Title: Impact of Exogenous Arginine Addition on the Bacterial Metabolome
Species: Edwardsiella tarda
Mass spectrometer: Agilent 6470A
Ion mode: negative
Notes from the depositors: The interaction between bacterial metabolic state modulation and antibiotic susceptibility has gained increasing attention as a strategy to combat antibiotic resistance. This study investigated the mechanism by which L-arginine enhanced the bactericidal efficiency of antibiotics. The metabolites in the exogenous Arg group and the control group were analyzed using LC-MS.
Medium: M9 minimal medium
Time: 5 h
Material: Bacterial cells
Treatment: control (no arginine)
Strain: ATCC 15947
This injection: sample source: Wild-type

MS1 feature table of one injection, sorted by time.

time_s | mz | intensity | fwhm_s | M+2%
552 | 221.6308 | 6.5e5 | 4 | -
553 | 465.2198 | 2.3e6 | 4 | -
553 | 495.1446 | 1.4e6 | 4 | -
553 | 110.6287 | 6.9e5 | 4 | -
553 | 889.5324 | 2.1e6 | 6 | -
553 | 584.3187 | 1.9e6 | 5 | -
553 | 1416.8350 | 9.9e5 | 2 | -
553 | 461.3189 | 3.9e6 | 6 | -
553 | 929.0292 | 1.3e6 | 4 | -
553 | 103.5086 | 1.1e6 | 5 | -
554 | 103.3970 | 4.6e6 | 5 | -
554 | 232.3908 | 3.0e6 | 5 | -
554 | 232.6420 | 1.5e6 | 5 | -
554 | 395.2039 | 1.2e6 | 3 | -
554 | 159.3885 | 9.2e5 | 3 | -
554 | 224.7607 | 2.0e6 | 6 | -
554 | 130.9460 | 1.2e6 | 2 | -
555 | 166.0261 | 1.0e6 | 3 | -
555 | 116.5705 | 2.5e6 | 7 | -
555 | 232.3982 | 1.4e6 | 6 | -
555 | 116.5733 | 1.1e6 | 7 | -
555 | 140.0104 | 8.9e5 | 7 | -
555 | 232.6481 | 8.6e5 | 5 | -
555 | 463.6190 | 2.1e6 | 6 | -
555 | 464.9291 | 1.6e6 | 7 | -
555 | 930.0828 | 1.5e6 | 3 | -
556 | 562.2066 | 2.4e6 | 7 | -
556 | 1397.8587 | 1.9e6 | 5 | -
556 | 224.7553 | 2.0e6 | 4 | -
556 | 953.5533 | 1.4e6 | 2 | -
556 | 1019.5352 | 9.1e5 | 4 | -
557 | 550.3143 | 3.2e6 | 6 | -
557 | 462.2919 | 1.3e6 | 3 | -
557 | 136.8903 | 1.1e6 | 2 | -
557 | 1416.8336 | 9.8e5 | 3 | -
557 | 110.6287 | 6.1e5 | 3 | -
558 | 736.2271 | 9.4e5 | 3 | -
558 | 134.0459 | 5.5e5 | 29 | -
559 | 600.2533 | 4.2e6 | 11 | -
559 | 594.3033 | 3.0e6 | 7 | -
